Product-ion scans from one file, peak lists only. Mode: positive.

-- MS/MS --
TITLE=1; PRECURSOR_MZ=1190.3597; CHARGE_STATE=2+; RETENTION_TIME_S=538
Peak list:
174.517 <7>, 182.028 <7>, 184.073 <100>,
209.651 <7>, 383.852 <11>, 539.466 <11>,
760.585 <46>, 761.584 <34>, 762.594 <13>,
1521.179 <16>, 1522.155 <28>, 1523.124 <15>,
2039.949 <15>

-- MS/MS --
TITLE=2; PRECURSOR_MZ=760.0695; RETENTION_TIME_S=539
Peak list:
184.073 <100>

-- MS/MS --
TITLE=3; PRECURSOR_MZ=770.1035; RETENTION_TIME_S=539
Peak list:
184.073 <100>, 185.076 <12>, 760.577 <4>,
761.584 <7>, 762.588 <4>

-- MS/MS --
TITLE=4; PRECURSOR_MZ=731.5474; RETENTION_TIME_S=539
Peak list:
184.073 <100>

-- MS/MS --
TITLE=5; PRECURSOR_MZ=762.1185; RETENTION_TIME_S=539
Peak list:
184.073 <100>, 185.076 <24>, 186.077 <8>

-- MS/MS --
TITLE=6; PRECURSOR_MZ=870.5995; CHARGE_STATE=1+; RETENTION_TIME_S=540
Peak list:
60.947 <5>, 72.067 <4>, 90.093 <4>,
256.901 <4>, 295.000 <5>, 593.549 <100>

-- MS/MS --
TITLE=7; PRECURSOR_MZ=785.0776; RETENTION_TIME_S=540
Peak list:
86.096 <8>, 91.062 <3>, 127.164 <4>,
146.981 <20>, 184.073 <100>, 185.077 <10>,
213.172 <4>, 215.053 <3>, 325.857 <4>,
578.518 <4>, 749.503 <5>, 782.556 <4>

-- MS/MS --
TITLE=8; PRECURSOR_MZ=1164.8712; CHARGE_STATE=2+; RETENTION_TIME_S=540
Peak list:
184.073 <100>, 331.781 <18>, 338.762 <17>,
632.087 <22>, 723.482 <22>, 760.593 <42>,
782.567 <60>, 783.576 <28>, 1818.352 <26>,
1963.932 <27>

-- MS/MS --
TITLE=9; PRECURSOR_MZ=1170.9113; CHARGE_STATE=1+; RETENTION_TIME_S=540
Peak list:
184.073 <100>, 185.077 <5>, 605.550 <11>,
606.552 <7>, 760.588 <13>, 761.590 <11>,
786.596 <5>, 787.593 <3>

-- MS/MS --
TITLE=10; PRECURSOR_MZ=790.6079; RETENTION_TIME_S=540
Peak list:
95.085 <4>, 265.252 <4>, 605.549 <100>

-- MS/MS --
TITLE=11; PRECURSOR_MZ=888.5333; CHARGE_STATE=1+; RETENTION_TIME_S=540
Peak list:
289.930 <4>, 339.286 <4>, 470.876 <3>,
605.455 <5>, 605.549 <100>, 622.048 <5>

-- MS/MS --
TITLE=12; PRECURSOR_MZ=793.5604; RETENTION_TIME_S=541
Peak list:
81.070 <5>, 83.085 <4>, 95.085 <7>,
97.101 <4>, 109.101 <4>, 184.073 <10>,
605.544 <4>, 606.554 <32>, 607.558 <18>,
608.460 <6>, 608.558 <93>, 651.530 <7>,
652.433 <5>, 652.536 <100>

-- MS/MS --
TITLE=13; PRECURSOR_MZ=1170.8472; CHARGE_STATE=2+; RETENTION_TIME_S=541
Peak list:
184.073 <100>, 185.076 <6>, 553.657 <5>,
605.549 <62>, 606.551 <41>, 760.584 <47>,
761.581 <26>, 786.601 <11>, 1045.891 <5>,
1546.172 <7>, 1547.175 <10>, 1604.768 <5>,
2049.410 <5>, 2065.351 <6>

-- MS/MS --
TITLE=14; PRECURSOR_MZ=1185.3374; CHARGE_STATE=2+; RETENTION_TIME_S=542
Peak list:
184.073 <4>, 605.549 <100>, 606.552 <51>,
607.557 <5>, 1476.478 <3>

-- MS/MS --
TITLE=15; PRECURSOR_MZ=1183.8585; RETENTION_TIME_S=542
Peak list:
184.073 <100>, 605.550 <47>, 606.553 <20>,
672.604 <3>, 786.599 <14>, 787.588 <9>

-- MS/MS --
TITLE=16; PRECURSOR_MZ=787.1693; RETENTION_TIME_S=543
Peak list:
184.073 <100>, 185.076 <12>

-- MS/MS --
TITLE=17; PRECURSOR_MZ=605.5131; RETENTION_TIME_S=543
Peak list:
52.693 <43>, 59.903 <43>, 65.894 <51>,
91.293 <100>, 103.745 <62>, 124.640 <51>,
152.649 <53>, 288.561 <57>

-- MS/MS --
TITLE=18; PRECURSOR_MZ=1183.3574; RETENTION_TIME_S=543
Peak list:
86.096 <4>, 184.073 <100>, 276.329 <3>,
374.346 <4>, 424.217 <3>, 605.549 <60>,
606.552 <9>, 786.601 <19>, 787.589 <5>,
868.455 <4>, 935.474 <4>

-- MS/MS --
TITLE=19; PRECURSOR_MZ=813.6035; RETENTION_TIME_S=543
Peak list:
178.183 <7>, 184.073 <100>, 185.075 <39>,
186.077 <32>, 186.829 <7>, 207.998 <100>,
250.836 <7>, 606.549 <13>, 654.784 <8>

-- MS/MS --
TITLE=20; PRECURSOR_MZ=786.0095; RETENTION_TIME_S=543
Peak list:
184.073 <100>

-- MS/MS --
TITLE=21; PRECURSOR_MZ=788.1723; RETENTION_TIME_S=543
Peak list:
184.073 <100>, 185.076 <22>, 186.077 <8>

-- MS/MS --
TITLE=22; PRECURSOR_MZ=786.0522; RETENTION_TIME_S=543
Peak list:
184.073 <100>

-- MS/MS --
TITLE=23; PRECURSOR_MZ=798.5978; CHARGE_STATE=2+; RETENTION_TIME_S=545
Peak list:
146.981 <4>, 184.073 <100>, 185.077 <7>,
727.991 <3>, 750.507 <4>, 786.604 <5>,
787.600 <5>, 788.606 <5>, 798.604 <21>,
802.091 <3>, 808.581 <3>, 809.587 <9>,
810.595 <7>

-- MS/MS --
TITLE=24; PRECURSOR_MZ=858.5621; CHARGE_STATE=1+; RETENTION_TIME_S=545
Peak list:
65.445 <8>, 78.691 <9>, 91.295 <12>,
104.510 <9>, 104.596 <10>, 112.968 <11>,
184.073 <100>, 224.376 <10>, 760.578 <18>

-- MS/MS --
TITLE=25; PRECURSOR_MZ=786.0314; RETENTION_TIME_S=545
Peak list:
184.073 <100>

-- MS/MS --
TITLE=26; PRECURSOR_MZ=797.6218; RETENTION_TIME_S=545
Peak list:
146.982 <7>, 184.073 <100>, 185.076 <9>,
625.516 <6>, 749.502 <5>

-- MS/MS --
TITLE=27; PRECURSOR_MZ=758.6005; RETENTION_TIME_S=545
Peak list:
184.073 <100>, 758.598 <6>

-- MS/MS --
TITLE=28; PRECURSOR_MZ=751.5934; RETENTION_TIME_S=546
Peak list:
67.054 <5>, 81.070 <4>, 93.070 <3>,
173.132 <4>, 184.073 <100>, 185.076 <33>,
186.077 <27>, 187.081 <4>, 308.304 <4>,
359.257 <23>, 360.261 <23>, 392.291 <8>,
393.295 <9>, 751.588 <12>

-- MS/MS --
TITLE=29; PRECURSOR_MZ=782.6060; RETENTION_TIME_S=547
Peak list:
86.096 <4>, 146.981 <8>, 184.073 <100>,
599.497 <8>, 723.488 <7>

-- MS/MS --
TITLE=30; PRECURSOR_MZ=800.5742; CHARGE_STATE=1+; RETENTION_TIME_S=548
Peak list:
71.086 <51>, 184.073 <81>, 200.221 <26>,
249.732 <26>, 263.159 <28>, 302.171 <27>,
411.824 <30>, 446.748 <28>, 460.347 <29>,
615.565 <100>, 682.525 <33>, 757.982 <30>

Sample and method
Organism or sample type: Homo sapiens
Instrument: Thermo Q Exactive Orbitrap
Study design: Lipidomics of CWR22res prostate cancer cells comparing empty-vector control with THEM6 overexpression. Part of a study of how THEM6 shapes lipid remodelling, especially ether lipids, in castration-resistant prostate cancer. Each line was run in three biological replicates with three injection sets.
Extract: butanol-methanol 1:1
Material: prostate cancer cells
Strain: CWR22res
Genotype: empty vector control
Sample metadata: condition: CWR22res_EV
Project: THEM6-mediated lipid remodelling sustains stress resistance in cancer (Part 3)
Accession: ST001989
